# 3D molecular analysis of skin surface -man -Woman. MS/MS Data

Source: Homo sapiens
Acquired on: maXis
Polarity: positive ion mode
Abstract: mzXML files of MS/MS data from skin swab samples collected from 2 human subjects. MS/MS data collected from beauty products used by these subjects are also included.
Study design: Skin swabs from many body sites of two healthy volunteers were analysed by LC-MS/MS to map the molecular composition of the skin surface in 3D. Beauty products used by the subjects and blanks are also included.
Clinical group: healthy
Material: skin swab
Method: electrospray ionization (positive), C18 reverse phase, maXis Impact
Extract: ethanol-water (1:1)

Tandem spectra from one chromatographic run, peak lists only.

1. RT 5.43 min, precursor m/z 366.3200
109.1017,49.20
135.0825,67.64
135.1125,70.72
137.1745,78.43
174.0647,58.42
211.1466,50.76
213.1234,59.98
218.1174,69.21
228.2248,58.42
232.0134,61.49
290.1469,50.76
298.0164,100.00
318.6589,67.64
321.1148,73.79
349.1723,64.57
354.2859,75.35
364.2283,93.80
364.3232,50.76

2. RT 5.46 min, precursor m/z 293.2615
98.0945,11.66
109.9137,11.95
119.0943,18.66
142.1245,17.20
151.1140,16.04
151.8439,13.12
160.1343,100.00
161.1362,15.16
162.0621,13.12
167.0759,14.28
197.1279,13.99
222.1296,19.82
231.0925,13.99
251.1560,11.66
275.1555,12.24
277.2259,11.66
291.1547,16.61
291.2900,12.24

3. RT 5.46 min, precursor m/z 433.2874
95.0885,65.35
107.0522,100.00
175.1400,57.67
193.1583,66.64
228.0772,65.35
228.1794,61.53
264.0495,52.56
266.0582,57.67
296.1364,52.56
317.2391,55.12
331.2171,53.82
365.2083,53.82
390.1818,67.94
390.2682,70.46
415.2751,58.97
430.2300,53.82
431.2615,75.65
431.3366,57.67

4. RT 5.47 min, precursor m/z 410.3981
123.1217,72.09
154.8109,70.46
169.0626,68.83
249.9088,70.46
256.0525,68.83
259.0482,67.20
318.9113,81.93
320.2593,80.29
338.3309,78.66
339.3358,68.83
352.1758,78.66
361.7067,100.00
367.2155,78.66
376.3324,70.46
384.6941,78.66
391.2559,67.20
408.2277,70.46
408.3413,70.46

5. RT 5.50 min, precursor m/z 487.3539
125.0971,69.02
155.1032,80.28
173.0788,100.00
209.1241,76.06
252.8084,85.91
254.9964,73.23
272.2880,64.80
275.1293,64.80
279.0681,74.65
294.2151,63.39
313.1480,73.23
347.1670,64.80
353.2148,64.80
374.7398,73.23
393.2267,80.28
397.1630,90.16
453.0972,67.60
454.3519,70.43

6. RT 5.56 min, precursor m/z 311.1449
105.0347,41.50
125.0234,53.22
141.0919,58.52
142.8870,43.64
142.9390,100.00
165.0856,55.34
167.1170,54.28
201.0758,51.10
219.2116,37.26
249.1508,61.70
257.7523,62.81
268.2536,41.50
277.1892,38.32
291.1913,48.94
293.0995,39.38
294.1464,41.50
309.1254,44.70
309.1702,42.58

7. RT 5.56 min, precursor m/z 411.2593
121.9715,59.12
158.0638,54.56
176.1421,63.63
178.0648,59.12
246.9412,57.60
258.7148,69.71
267.1563,53.04
273.0137,57.60
297.2262,62.11
306.2484,59.12
335.2456,66.67
339.1557,63.63
343.1291,59.12
343.2618,56.08
349.6850,74.26
379.2755,69.71
409.2086,100.00
409.2582,56.08

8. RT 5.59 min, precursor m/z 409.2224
81.0032,39.03
139.1155,36.19
139.9783,59.99
160.1145,43.81
209.1181,42.85
239.0402,40.94
269.2127,36.19
294.0030,42.85
305.1314,48.58
324.0629,38.10
333.1500,52.35
354.1648,52.35
367.1768,39.99
371.3336,44.76
389.1639,43.81
390.2403,40.94
397.3408,49.51
407.2413,100.00

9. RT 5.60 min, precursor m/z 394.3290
110.0680,45.34
156.0785,68.02
161.9125,45.34
180.1742,72.02
192.0669,66.65
192.9837,58.64
197.2074,50.68
198.1843,49.34
201.9798,60.01
206.1216,61.33
243.7834,64.01
279.0643,79.98
309.2052,53.32
321.1778,46.66
337.1064,49.34
358.0667,53.32
377.3053,48.00
379.3220,100.00

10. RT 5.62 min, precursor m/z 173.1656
125.0925,83.66
130.0077,91.79
145.9218,55.08
158.1173,100.00

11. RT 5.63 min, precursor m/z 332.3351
95.0885,76.58
113.0973,78.13
120.9562,90.66
122.9119,73.42
144.9761,93.77
174.1564,64.05
205.1544,75.02
228.9526,84.36
235.2160,100.00
246.1540,85.91
261.2114,65.64
273.1455,81.25
274.2353,62.49
296.2357,84.36
301.7241,71.87
315.2325,62.49
324.1671,90.66
330.2704,79.69

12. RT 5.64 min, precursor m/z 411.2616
117.1435,72.60
123.0423,75.82
153.0924,61.32
187.0996,66.15
205.0891,80.66
205.1204,70.99
207.0373,80.66
249.1168,62.93
267.1080,88.72
305.7755,66.15
325.1464,79.05
331.2319,62.93
351.1915,91.94
373.2159,87.11
375.0674,100.00
394.2297,70.99
405.2669,64.54
409.1030,69.38

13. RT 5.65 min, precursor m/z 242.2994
95.0168,62.32
97.0626,7.25
108.0958,88.44
109.0684,57.99
164.8252,72.46
172.0750,69.55
178.1315,49.27
181.1161,53.63
185.1259,50.73
197.1001,100.00
208.7964,63.77
221.1610,23.20
223.1721,52.18
225.1416,66.71
240.2731,81.17

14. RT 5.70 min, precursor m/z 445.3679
167.0706,96.33
171.0580,92.60
182.0569,81.45
188.1350,90.73
193.1219,79.65
231.1285,94.46
237.1578,83.32
247.1413,72.21
259.0446,88.93
270.1800,75.92
277.2553,92.60
326.3093,88.93
374.2307,74.05
376.7758,92.60
385.7441,72.21
390.6925,100.00
423.0975,81.45
434.7861,81.45

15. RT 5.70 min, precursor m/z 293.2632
98.0629,12.40
99.9639,16.33
109.0619,15.77
116.0645,11.55
121.1015,15.21
142.1219,14.65
148.1222,14.65
149.1291,13.53
155.1104,11.83
156.9648,11.83
160.1338,100.00
161.1332,18.59
163.0006,11.55
269.9053,11.55
273.2307,16.33
276.2125,11.55
291.1470,11.83
291.2658,13.81

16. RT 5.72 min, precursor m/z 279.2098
121.0415,84.49
161.9860,60.32
169.0469,93.12
235.1823,100.00
239.1112,53.44
257.1425,82.75
261.1759,62.06
261.2242,68.95
263.9944,29.31
277.2224,67.21

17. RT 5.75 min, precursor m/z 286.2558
117.0918,78.48
184.0714,90.80
188.1573,83.08
201.0507,43.07
225.0997,78.48
225.2222,61.56
226.2238,52.30
243.1659,67.69
246.1261,66.16
261.2180,70.75
262.9998,83.08
265.2054,67.69
267.2218,70.75
269.2054,100.00
269.9713,67.69
273.1523,67.69
280.1496,80.01
284.3354,70.75

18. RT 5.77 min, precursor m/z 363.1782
148.0909,52.61
156.1110,61.40
165.0142,64.90
165.0500,71.91
191.0343,57.90
195.1101,63.15
219.2678,80.70
221.0365,100.00
237.0968,59.65
247.2886,61.40
276.1335,64.90
301.1436,68.41
321.1450,87.70
323.1861,61.40
340.6786,73.66
346.2033,71.91
361.2254,98.21
361.3508,68.41

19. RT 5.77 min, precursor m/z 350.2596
102.0922,18.14
140.0381,100.00
149.0175,18.14
175.1453,20.97
189.0152,16.53
194.0830,18.96
241.1373,16.93
243.0168,17.74
251.0898,11.69
260.1511,18.54
265.2473,15.32
276.1434,22.58
291.1915,15.72
299.2059,16.93
305.2429,15.72
312.3172,16.93
333.1576,22.58
348.1825,17.74

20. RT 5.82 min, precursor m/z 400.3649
95.0982,15.38
123.1194,14.33
126.0581,15.38
135.1147,18.30
218.9467,12.20
242.1179,12.99
266.0939,16.18
281.2473,100.00
282.2529,26.52
282.2761,33.42
283.1586,15.91
283.2751,16.71
296.2905,13.26
320.9861,12.20
331.2279,12.74
338.2367,22.80
364.8927,12.99
384.9515,13.79

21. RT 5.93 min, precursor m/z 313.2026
113.1100,35.94
149.0563,49.50
151.1483,47.60
159.0211,33.99
189.1164,39.81
193.1664,40.80
227.0774,35.94
254.1547,34.96
255.2346,34.96
277.7861,46.60
279.2640,42.71
282.2885,33.99
293.2063,47.60
295.1719,41.76
295.2106,43.70
296.3487,33.99
298.3073,100.00
301.1643,33.99

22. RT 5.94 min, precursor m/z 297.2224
93.0733,83.60
125.1170,63.65
127.1149,89.06
137.9983,74.53
138.0614,87.24
160.1323,60.00
195.1351,49.09
205.9847,100.00
210.1267,78.18
216.1114,18.18
223.0946,76.35
231.2165,52.71
253.1943,43.62
277.2192,67.24
295.1919,80.00

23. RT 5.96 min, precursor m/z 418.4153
88.0753,67.70
146.1264,76.90
147.0513,69.24
207.1258,75.36
209.1470,78.44
215.1469,69.24
292.1021,75.36
297.7583,73.81
312.3234,100.00
313.3272,72.27
316.8102,73.81
325.1530,89.19
352.1642,76.90
354.8882,69.24
361.9221,78.44
365.9539,81.53
375.2865,72.27
416.3531,78.44

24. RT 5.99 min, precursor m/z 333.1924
105.0714,49.49
107.0780,51.56
136.1134,63.92
228.0259,49.49
253.2141,100.00
253.2406,59.81
254.2112,47.41
254.2173,40.21
272.2219,35.06
285.0838,58.74
292.1293,39.18
295.0755,45.36
311.0627,45.36
313.1864,57.71
314.1732,43.31
331.1838,49.49
331.3182,39.18
331.3545,40.21

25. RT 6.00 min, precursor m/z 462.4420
102.0927,44.80
150.0590,38.41
155.0981,41.61
191.1030,38.41
227.0564,36.80
273.7410,49.59
274.9111,44.80
305.1942,35.99
312.3361,100.00
347.8083,47.19
371.1708,38.41
395.7361,39.19
403.3136,37.60
415.2668,35.99
423.1511,67.20
432.2755,40.80
454.2072,41.61
459.2555,42.41

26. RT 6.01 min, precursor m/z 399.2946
112.1174,35.00
127.1172,38.58
131.0580,41.42
170.9982,35.71
185.1852,31.43
221.1459,32.87
296.2936,100.00
297.2959,35.00
298.3011,32.13
338.2525,32.13
339.2477,33.57
340.2709,34.27
357.1562,65.73
358.1376,59.99
362.2970,37.84
365.3223,32.13
367.1504,35.71
397.3637,31.43

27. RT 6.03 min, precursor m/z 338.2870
140.8982,88.65
155.1428,77.37
165.9665,94.32
214.0363,62.26
243.8175,81.15
261.1824,66.05
263.0027,81.15
265.2181,77.37
278.1411,96.22
295.1680,73.58
295.2330,67.94
303.1916,64.16
308.8172,77.37
311.2104,100.00
319.1845,69.80
321.2428,88.65
329.1378,84.93
336.2085,71.69

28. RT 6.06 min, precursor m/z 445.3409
111.0747,80.25
161.1311,69.72
185.1311,69.72
197.0106,63.15
239.1241,100.00
244.1940,67.10
283.2624,86.85
284.1809,71.03
287.1509,57.88
299.2817,64.49
327.2775,57.88
347.1667,57.88
365.2882,64.49
379.3379,57.88
407.2400,55.26
421.7847,72.33
426.4120,72.33
443.1899,60.53

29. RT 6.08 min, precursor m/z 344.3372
105.0323,74.31
106.0325,19.12
114.9589,18.25
144.0886,20.42
163.0752,100.00
197.9559,17.82
273.2641,16.51
283.2613,49.54
288.7450,20.42
296.2668,16.09
297.2884,31.73
312.1065,16.95
315.2221,21.73
327.3137,23.89
328.2361,23.89
329.1994,16.09
341.3551,21.30
342.3590,18.69

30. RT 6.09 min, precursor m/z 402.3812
94.0705,25.75
189.1330,34.15
211.0222,27.55
227.0776,30.54
271.1922,27.55
282.2721,29.94
283.2624,100.00
284.2645,53.32
338.3431,24.57
342.0062,24.57
343.1296,28.15
358.2105,29.36
358.2708,29.94
367.2080,32.94
392.2328,33.54
400.1869,25.15
400.2346,29.94
400.3834,45.51

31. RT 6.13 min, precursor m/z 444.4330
98.0983,91.66
102.0899,76.71
124.0373,98.40
136.0785,78.35
144.1074,75.02
146.0923,86.69
163.1149,88.38
239.8131,76.71
243.0816,85.00
284.2610,100.00
299.2502,73.34
320.2053,86.69
325.2676,80.04
337.0990,73.34
383.3762,98.40
399.2987,75.02
400.7316,76.71
434.2385,78.35

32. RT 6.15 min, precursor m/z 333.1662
109.0162,47.76
119.0876,100.00
137.1299,67.16
184.0953,47.76
193.1219,58.20
204.8094,82.07
212.2638,59.70
215.0505,74.59
220.0935,73.11
240.2657,59.70
263.2414,61.17
272.2635,61.17
273.2570,53.71
291.1946,65.68
293.2255,56.69
294.2454,50.74
331.1821,71.64
331.2216,59.70

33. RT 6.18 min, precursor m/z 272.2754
111.0808,59.03
123.1193,68.86
135.1158,63.93
136.1203,59.03
137.1345,65.57
156.9748,82.00
163.1658,75.43
189.1630,77.07
194.1992,52.46
227.9961,70.50
253.2099,19.68
255.2300,73.79
270.3109,100.00

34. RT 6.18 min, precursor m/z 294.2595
91.0530,10.54
99.0844,15.10
111.0054,11.68
112.1110,10.54
127.1126,13.67
143.1273,10.83
149.0222,19.65
151.0747,11.11
160.1339,100.00
161.1349,22.22
163.1328,10.54
176.2054,12.82
179.1477,11.40
204.0952,11.11
240.0720,14.53
249.0220,12.25
259.1951,13.11
277.2161,17.09

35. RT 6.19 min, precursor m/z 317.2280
95.0922,26.87
108.0894,29.02
121.1005,27.95
151.1456,17.20
217.1949,22.03
252.2165,13.43
255.2566,16.66
272.8591,22.58
300.1081,24.18
308.9497,6.99
315.1721,21.50
315.2234,100.00
315.3344,22.58

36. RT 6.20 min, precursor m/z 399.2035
147.0993,6.44
151.9613,6.99
153.1288,6.30
173.1411,6.58
231.0618,9.32
239.2338,7.26
255.1164,7.26
259.1596,6.85
283.2630,100.00
295.1913,6.71
302.2110,6.85
308.0895,6.99
344.2502,6.44
348.3572,6.85
349.0261,8.77
354.0670,6.99
358.3121,6.44
397.2570,13.98

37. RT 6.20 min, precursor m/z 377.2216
86.8916,7.16
95.9226,6.35
191.1021,7.16
232.0793,5.81
242.7991,6.49
265.1403,5.81
285.2379,6.08
296.2762,7.16
297.2386,100.00
298.2441,20.00
299.2473,5.68
303.2047,5.68
317.2100,5.94
323.3464,7.30
374.3150,5.81
375.2502,14.47
375.2758,12.43
375.3283,5.81

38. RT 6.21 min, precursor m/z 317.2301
123.0441,44.90
149.0609,45.92
153.0943,45.92
165.1596,43.87
196.9682,41.85
197.0939,45.92
212.2027,41.85
239.2307,44.90
246.0754,30.62
251.1334,44.90
253.1653,43.87
263.2443,33.67
272.1525,56.10
296.8622,54.10
302.2041,35.72
305.9102,41.85
315.1082,33.67
315.2261,100.00

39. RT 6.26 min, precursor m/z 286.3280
90.9089,35.92
90.9412,33.01
95.0885,46.61
103.0699,32.03
120.0998,38.83
128.1267,35.92
144.1078,33.01
153.0899,31.07
167.1095,36.91
179.1822,58.24
183.8689,46.61
198.9680,42.72
243.2280,33.01
251.2603,40.77
261.1923,55.36
266.2240,33.97
268.2993,100.00
284.2784,53.39

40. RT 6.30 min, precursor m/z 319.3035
82.9274,8.77
107.0616,100.00
133.0912,52.64
151.0990,70.17
153.0700,100.00
175.1136,89.45
242.0993,47.36
257.2383,49.12
265.2019,98.24
270.1966,31.57
291.0726,63.13
311.1646,78.96
317.1540,82.47
317.2071,84.23

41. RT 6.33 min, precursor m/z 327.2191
77.0357,67.08
99.0904,58.56
104.0683,46.36
107.0513,63.40
155.0734,51.24
161.1312,40.24
218.1965,51.24
243.1161,41.46
268.3028,43.90
283.0950,43.90
285.2689,36.58
286.2782,48.80
293.2259,59.76
303.0530,48.80
308.2929,35.36
309.2860,71.96
325.2789,47.56
325.3244,100.00

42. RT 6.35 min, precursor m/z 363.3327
98.9836,48.68
133.0863,55.27
161.0959,43.43
171.1391,47.36
172.9663,46.04
195.1187,100.00
232.1013,59.23
267.1698,46.04
267.2284,44.73
305.2572,51.32
336.3001,57.91
344.2070,57.91
345.1196,75.00
346.2000,43.43
349.2950,40.80
352.0975,53.96
361.2302,51.32
361.6880,57.91

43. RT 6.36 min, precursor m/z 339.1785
125.0170,49.40
142.9380,100.00
224.1930,59.01
243.2032,48.19
253.7428,55.44
255.1649,59.01
256.2724,46.98
280.2330,36.13
296.1710,36.13
296.2463,34.94
296.3080,75.88
297.0621,55.44
298.2638,38.55
303.1538,71.10
324.3337,81.92
327.0043,31.32
337.1135,48.19
337.1967,42.17

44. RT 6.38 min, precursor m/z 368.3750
95.0904,44.74
135.0059,34.20
201.1691,45.60
221.1844,35.95
229.1965,42.09
245.0779,38.58
250.1635,34.20
267.2280,32.44
267.2801,37.70
269.1672,35.95
271.0020,50.86
280.1660,50.86
294.0646,39.46
319.2307,32.44
327.1965,100.00
346.2032,55.26
351.1492,34.20
366.2944,39.46

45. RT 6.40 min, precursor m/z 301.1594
82.0867,76.46
104.9877,47.08
131.0055,60.29
135.1121,64.69
163.1403,44.12
203.0983,72.06
222.0995,35.29
233.1113,91.19
239.1231,36.77
240.1305,100.00
242.0246,88.23
263.2411,38.23
264.2883,8.82
279.0441,48.52
283.1681,79.42
293.1503,58.81

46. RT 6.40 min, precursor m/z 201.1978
134.1331,100.00
147.0897,83.02
159.1388,54.71
199.1865,86.74

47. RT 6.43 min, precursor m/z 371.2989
128.0905,47.51
133.0980,44.56
271.2180,42.57
283.2675,80.21
310.3015,43.57
327.1992,56.43
328.1938,50.51
329.1892,49.49
336.2921,46.53
347.1738,45.54
354.3446,41.58
355.2330,41.58
355.2893,100.00
356.3028,57.41
358.8392,54.46
369.1707,77.21
369.3516,74.25
369.3806,42.57

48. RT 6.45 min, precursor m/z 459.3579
131.0695,40.56
140.9596,36.49
155.0709,33.78
166.0896,45.94
185.1392,29.74
221.1282,30.42
223.0440,35.14
258.3118,46.61
315.1724,30.42
347.1291,30.42
357.2014,30.42
402.7384,33.11
412.3360,37.85
422.2755,35.14
435.2182,30.42
456.3814,31.09
457.2806,100.00
457.3272,54.74

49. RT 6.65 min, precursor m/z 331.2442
105.0736,56.17
120.0867,84.25
165.0987,84.25
171.0167,36.84
188.1081,70.21
200.1620,21.06
203.9847,71.92
251.1720,59.68
271.2414,68.44
288.1930,64.96
288.6875,100.00
290.1569,64.96
303.0497,59.68
312.2753,63.19
313.2204,100.00
323.7483,21.06
329.1977,77.23
329.3764,45.63

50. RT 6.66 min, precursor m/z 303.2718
95.1158,16.22
111.1105,16.98
123.1167,29.44
141.8259,18.12
168.1118,18.87
174.1330,19.62
189.0374,16.98
199.1507,18.87
199.8646,17.74
211.2045,56.98
212.2058,40.38
229.2146,32.08
231.1443,26.42
247.2170,18.12
263.1936,22.64
285.2435,100.00
286.2581,33.96
301.1288,20.37

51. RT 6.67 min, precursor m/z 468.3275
124.0808,55.37
155.1058,46.44
168.1067,48.22
193.1141,58.94
221.1374,46.44
254.1361,100.00
279.8501,43.75
280.2464,48.22
382.6830,85.69
425.3202,61.62
427.2881,70.56
427.3190,80.37
438.2758,54.44
464.6537,47.31
465.3156,66.94
465.3967,45.53
466.3029,58.06
466.3605,50.00

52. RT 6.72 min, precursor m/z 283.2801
167.1427,57.89
202.2486,100.00
204.1834,85.96
222.1087,21.05
225.1412,82.46
232.0948,54.39
241.2639,80.70
245.2242,26.32
247.2447,78.95
265.2569,63.16
266.2590,78.95
281.2495,68.42

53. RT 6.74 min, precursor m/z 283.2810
108.0873,74.61
139.1202,71.63
179.1392,56.74
193.8028,7.46
207.9829,37.30
215.9473,7.46
221.1220,76.12
223.1686,64.16
231.1436,67.19
240.2675,95.51
241.2668,47.75
243.2381,100.00
263.0056,59.72

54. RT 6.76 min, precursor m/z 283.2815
137.1345,83.82
149.0561,98.34
163.1505,61.26
197.0438,72.56
212.9979,24.19
213.0647,27.42
223.0765,66.10
227.0981,100.00
233.1935,56.42
237.2129,53.21
240.1121,32.26
240.2706,82.24
240.8373,24.19
241.2752,67.72
250.2167,43.54
251.9227,30.63
273.1583,72.56

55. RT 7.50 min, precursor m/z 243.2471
103.0743,100.00
104.0823,48.91
109.0993,45.72
113.0548,59.56
121.1070,44.66
125.0968,48.91
127.1507,50.00
131.1012,37.22
136.9318,42.53
145.1221,44.66
145.8182,48.91
149.1217,43.59
187.0257,37.22
187.1727,39.34
199.9231,44.66
206.2044,43.59
221.0391,52.12
241.2111,38.28

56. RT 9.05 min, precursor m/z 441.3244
119.0856,21.22
188.1244,21.22
209.0350,31.31
245.2308,16.16
294.1775,19.19
315.1646,20.21
316.1591,17.68
324.3035,22.73
345.7815,22.73
347.8309,16.67
397.0439,15.66
407.1197,16.67
412.2110,15.66
425.2788,20.71
426.2314,16.16
439.2133,18.18
439.2497,22.23
439.3437,100.00

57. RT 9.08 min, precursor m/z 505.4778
113.1360,24.62
127.1474,52.25
134.1266,23.62
175.1318,44.73
198.2306,24.62
213.2234,26.12
233.1820,24.12
235.1762,28.15
251.1925,23.62
255.2671,100.00
259.1221,25.63
293.2160,27.12
313.3124,49.24
314.3215,40.70
371.3569,33.15
503.3318,50.24
503.3692,37.18
503.4211,24.12

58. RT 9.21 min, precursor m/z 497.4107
102.0900,20.17
188.1634,25.56
227.0328,45.28
277.0122,20.62
295.0286,22.87
355.1299,21.52
363.0453,32.74
363.0522,20.62
363.0676,41.71
437.9340,19.74
439.4890,21.07
455.4714,26.91
494.5257,100.00
495.0246,68.59
495.1602,21.97
495.4484,23.32
495.5258,27.81
497.4035,24.66

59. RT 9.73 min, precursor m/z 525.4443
216.0584,23.44
282.2860,33.49
298.3455,20.09
315.0236,24.88
406.9543,24.88
409.3545,24.39
436.9589,19.62
439.1471,22.01
451.3737,24.39
453.3249,43.04
466.6971,21.06
499.3333,23.44
511.2773,20.57
522.2567,19.13
522.3840,28.22
522.5916,100.00
523.2941,32.06
523.5967,26.31

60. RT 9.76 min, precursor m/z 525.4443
129.9821,33.84
162.9467,42.10
210.9892,31.59
258.2435,29.33
265.9676,32.33
274.0725,35.33
291.0713,42.10
299.3491,30.82
315.0120,35.33
393.2087,33.84
421.2969,33.84
522.2596,31.59
522.5946,57.88
522.7964,39.84
523.2668,60.16
523.3927,32.33
523.5961,100.00
523.8672,37.59

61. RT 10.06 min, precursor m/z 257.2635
110.1076,31.49
148.1827,87.02
189.9957,92.62
215.9004,90.71
244.0940,100.00
254.2654,31.49

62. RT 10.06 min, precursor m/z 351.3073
101.8810,17.65
124.1104,60.27
160.1384,63.21
161.1384,67.65
174.0090,50.00
218.1759,100.00
219.1746,63.21
232.9928,8.82
264.8775,25.00
305.2494,42.63
309.1175,47.06
349.1862,32.35
349.2680,57.34
349.4258,13.23

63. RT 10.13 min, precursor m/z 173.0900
132.9627,83.70
148.9814,79.09
159.0739,100.00
160.1172,95.33

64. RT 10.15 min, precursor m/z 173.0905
109.9619,100.00
117.0209,88.63
123.0954,11.36
